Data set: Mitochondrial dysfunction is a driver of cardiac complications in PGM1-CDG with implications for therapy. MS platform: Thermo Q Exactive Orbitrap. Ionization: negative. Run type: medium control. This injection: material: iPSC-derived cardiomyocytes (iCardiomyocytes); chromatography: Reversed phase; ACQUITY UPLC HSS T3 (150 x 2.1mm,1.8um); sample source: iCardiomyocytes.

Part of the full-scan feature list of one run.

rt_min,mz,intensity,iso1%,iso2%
0.92,235.974,5.3e7,-,-
0.98,141.017,2.1e8,-,-
0.99,223.020,5.0e7,-,-
1.03,305.022,8.5e7,9,-
1.03,223.020,5.7e7,7,1
1.04,469.029,4.1e7,14,2
1.04,141.017,2.4e8,5,1
1.04,387.025,6.1e7,11,2
1.04,551.032,2.4e7,15,3
1.04,633.035,1.8e7,16,4
1.29,141.017,1.8e8,-,-
1.45,141.017,1.4e8,-,-
1.50,145.062,5.3e7,6,1
1.51,227.065,1.6e7,7,1
1.52,325.124,1.4e7,12,1
1.54,179.056,5.0e7,7,1
1.54,239.077,2.8e7,9,1
1.61,234.976,1.5e7,-,-
1.68,179.056,3.1e7,-,-
1.68,116.929,1.7e7,-,-
1.68,325.124,1.6e7,12,2
1.69,145.062,5.2e7,0,1
1.70,116.929,1.5e7,-,-
1.74,115.921,3.2e7,-,-
1.74,130.944,1.4e7,1,3
1.76,141.017,1.8e7,-,-
1.87,141.017,1.6e7,-,-
1.98,235.974,3.2e7,1,1
2.12,235.974,3.0e7,-,-
2.64,130.087,1.7e7,-,-
2.70,130.087,1.8e7,7,-
2.79,130.087,1.9e7,-,-
2.97,130.087,1.4e7,-,-
4.55,212.075,1.7e7,-,-
5.29,141.017,1.4e7,-,-
5.71,141.017,1.5e7,-,-
5.98,141.017,1.6e7,-,-
6.07,235.974,2.1e7,-,-
6.53,116.929,1.7e7,-,-
6.68,141.017,1.9e7,-,-
